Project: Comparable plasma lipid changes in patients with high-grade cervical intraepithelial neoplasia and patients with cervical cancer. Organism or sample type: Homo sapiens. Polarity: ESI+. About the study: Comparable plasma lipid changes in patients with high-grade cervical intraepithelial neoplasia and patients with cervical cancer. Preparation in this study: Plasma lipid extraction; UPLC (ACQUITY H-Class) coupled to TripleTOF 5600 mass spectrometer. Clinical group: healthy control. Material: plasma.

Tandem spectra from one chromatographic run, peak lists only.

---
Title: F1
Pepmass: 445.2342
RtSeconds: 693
mz_values: [57.069, 59.063, 59.069, 341.007, 429.082, 445.234, 445.240]
intensity_values: [8, 33, 25, 16, 16, 91, 100]

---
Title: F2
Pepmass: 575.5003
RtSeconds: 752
mz_values: [59.062, 279.156, 494.200, 575.500]
intensity_values: [14, 9, 5, 100]

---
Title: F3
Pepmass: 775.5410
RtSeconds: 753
mz_values: [613.591, 773.131, 775.545]
intensity_values: [10, 10, 100]

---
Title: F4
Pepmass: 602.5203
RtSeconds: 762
mz_values: [88.113, 297.176, 339.287, 435.757, 497.005, 499.001, 500.412, 517.815, 517.866, 517.944, 518.050, 542.137, 553.356, 602.518, 602.525]
intensity_values: [3, 3, 3, 3, 3, 3, 3, 3, 3, 3, 3, 3, 3, 100, 54]

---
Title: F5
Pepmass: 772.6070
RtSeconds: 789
mz_values: [177.118, 551.649, 610.566, 694.110, 713.122, 715.233, 754.577, 755.586, 763.616, 770.260, 772.599, 772.618]
intensity_values: [3, 3, 3, 3, 3, 3, 3, 3, 3, 3, 78, 100]

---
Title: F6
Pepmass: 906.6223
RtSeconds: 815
mz_values: [848.607, 848.628, 848.652, 848.677, 906.612, 906.625]
intensity_values: [13, 17, 13, 13, 48, 100]

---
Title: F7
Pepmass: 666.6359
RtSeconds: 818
mz_values: [111.096, 235.903, 311.276, 489.427, 540.332, 546.322, 547.436, 563.238, 582.775, 584.427, 592.843, 605.688, 622.899, 627.761, 635.303, 666.626, 666.637]
intensity_values: [4, 4, 4, 4, 4, 4, 4, 4, 4, 4, 4, 4, 4, 4, 4, 100, 44]

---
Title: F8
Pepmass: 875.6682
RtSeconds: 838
mz_values: [184.080, 441.277, 442.275, 817.618, 872.938, 875.666, 875.675]
intensity_values: [7, 7, 7, 7, 7, 100, 86]

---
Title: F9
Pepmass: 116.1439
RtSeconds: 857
mz_values: [72.081, 74.099, 116.144]
intensity_values: [1, 13, 100]

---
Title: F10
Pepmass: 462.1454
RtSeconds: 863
mz_values: [341.012, 341.025, 429.084, 429.090, 445.114, 445.123, 445.132, 445.141, 462.143, 462.149]
intensity_values: [22, 12, 25, 22, 100, 72, 35, 13, 69, 60]

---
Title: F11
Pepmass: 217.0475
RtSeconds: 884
mz_values: [59.064, 98.973, 98.977, 157.977, 158.006, 158.011, 158.018, 217.048]
intensity_values: [7, 16, 21, 7, 54, 100, 40, 51]

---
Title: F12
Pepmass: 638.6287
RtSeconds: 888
mz_values: [620.599, 620.616, 620.623, 620.637, 638.629, 638.636]
intensity_values: [45, 71, 100, 58, 63, 88]

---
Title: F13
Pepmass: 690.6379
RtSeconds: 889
mz_values: [413.275, 690.633, 690.644]
intensity_values: [8, 100, 53]

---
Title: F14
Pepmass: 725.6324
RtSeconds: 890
mz_values: [59.063, 725.623, 725.631, 725.638]
intensity_values: [9, 89, 100, 94]

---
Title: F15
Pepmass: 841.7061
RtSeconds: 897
mz_values: [543.447, 823.694, 841.703, 841.715]
intensity_values: [6, 6, 100, 89]

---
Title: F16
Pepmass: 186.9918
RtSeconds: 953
mz_values: [104.999, 110.953, 127.950, 127.953, 127.957, 145.094, 169.963, 169.967, 169.978, 186.990, 186.996]
intensity_values: [18, 18, 28, 73, 46, 46, 100, 100, 37, 54, 82]

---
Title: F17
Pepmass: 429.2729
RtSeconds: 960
mz_values: [59.064, 429.272]
intensity_values: [23, 100]

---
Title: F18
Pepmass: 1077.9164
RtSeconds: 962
mz_values: [1077.766, 1077.780, 1077.798, 1077.812, 1077.826, 1077.835, 1077.854, 1077.877, 1077.896, 1077.905, 1077.914, 1077.933, 1077.942, 1077.951, 1077.961, 1077.984]
intensity_values: [50, 94, 81, 63, 44, 57, 50, 50, 69, 100, 100, 89, 50, 50, 31, 31]

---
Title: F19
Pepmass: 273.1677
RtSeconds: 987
mz_values: [59.066, 214.998, 215.007, 273.167]
intensity_values: [10, 25, 30, 100]

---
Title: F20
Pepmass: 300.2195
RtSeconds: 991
mz_values: [62.984, 89.066, 133.087, 283.168, 283.175, 283.241, 283.258]
intensity_values: [5, 10, 25, 45, 100, 10, 10]

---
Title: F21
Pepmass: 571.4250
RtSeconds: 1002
mz_values: [59.065, 413.268, 513.289, 562.893, 571.426]
intensity_values: [11, 16, 16, 11, 100]

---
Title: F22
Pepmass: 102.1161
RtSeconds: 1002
mz_values: [58.068, 60.048, 60.084, 74.099, 74.103]
intensity_values: [19, 91, 100, 41, 29]

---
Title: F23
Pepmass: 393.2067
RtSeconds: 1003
mz_values: [59.059, 115.143, 149.021, 150.028, 151.027, 228.983, 281.157, 318.146, 393.202]
intensity_values: [10, 10, 10, 10, 16, 10, 10, 10, 100]

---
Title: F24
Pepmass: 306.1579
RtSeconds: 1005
mz_values: [57.081, 181.081, 220.909, 306.160]
intensity_values: [4, 9, 9, 100]

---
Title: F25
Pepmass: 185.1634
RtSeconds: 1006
mz_values: [84.082, 167.962, 185.161, 185.167]
intensity_values: [62, 38, 100, 100]

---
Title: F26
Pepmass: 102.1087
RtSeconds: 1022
mz_values: [58.068, 60.049, 60.083, 74.097, 74.099]
intensity_values: [21, 97, 100, 42, 43]

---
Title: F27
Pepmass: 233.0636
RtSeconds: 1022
mz_values: [114.979, 132.008, 156.002, 173.027, 173.033, 173.037, 174.994, 175.009]
intensity_values: [11, 18, 18, 59, 94, 100, 11, 11]

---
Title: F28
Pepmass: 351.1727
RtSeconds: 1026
mz_values: [179.025, 268.991, 268.995, 351.173]
intensity_values: [26, 48, 52, 100]

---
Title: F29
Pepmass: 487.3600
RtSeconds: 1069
mz_values: [429.201, 429.274, 429.280, 487.354, 487.363]
intensity_values: [15, 63, 58, 100, 63]

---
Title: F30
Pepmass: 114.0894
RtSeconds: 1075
mz_values: [55.063, 67.065, 69.072, 70.935, 79.057, 84.076, 96.068, 96.080, 96.093, 114.090]
intensity_values: [4, 4, 12, 4, 4, 4, 4, 7, 4, 100]

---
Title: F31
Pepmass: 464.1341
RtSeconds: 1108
mz_values: [431.074, 431.083, 431.092, 447.084, 447.099, 447.108, 447.114, 447.120, 447.126, 464.129, 464.138]
intensity_values: [23, 28, 28, 16, 33, 100, 79, 89, 61, 61, 95]

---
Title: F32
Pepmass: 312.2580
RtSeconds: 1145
mz_values: [185.151, 245.228, 263.229, 263.234, 263.239, 295.258, 295.265, 295.270]
intensity_values: [20, 51, 71, 90, 71, 51, 61, 100]

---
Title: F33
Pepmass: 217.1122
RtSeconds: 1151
mz_values: [98.976, 158.004, 158.010, 158.017, 217.108, 217.115]
intensity_values: [30, 22, 100, 74, 51, 30]

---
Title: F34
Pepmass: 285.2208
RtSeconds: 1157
mz_values: [59.068, 181.014, 222.964, 267.212, 285.218, 285.223]
intensity_values: [21, 28, 28, 21, 76, 100]
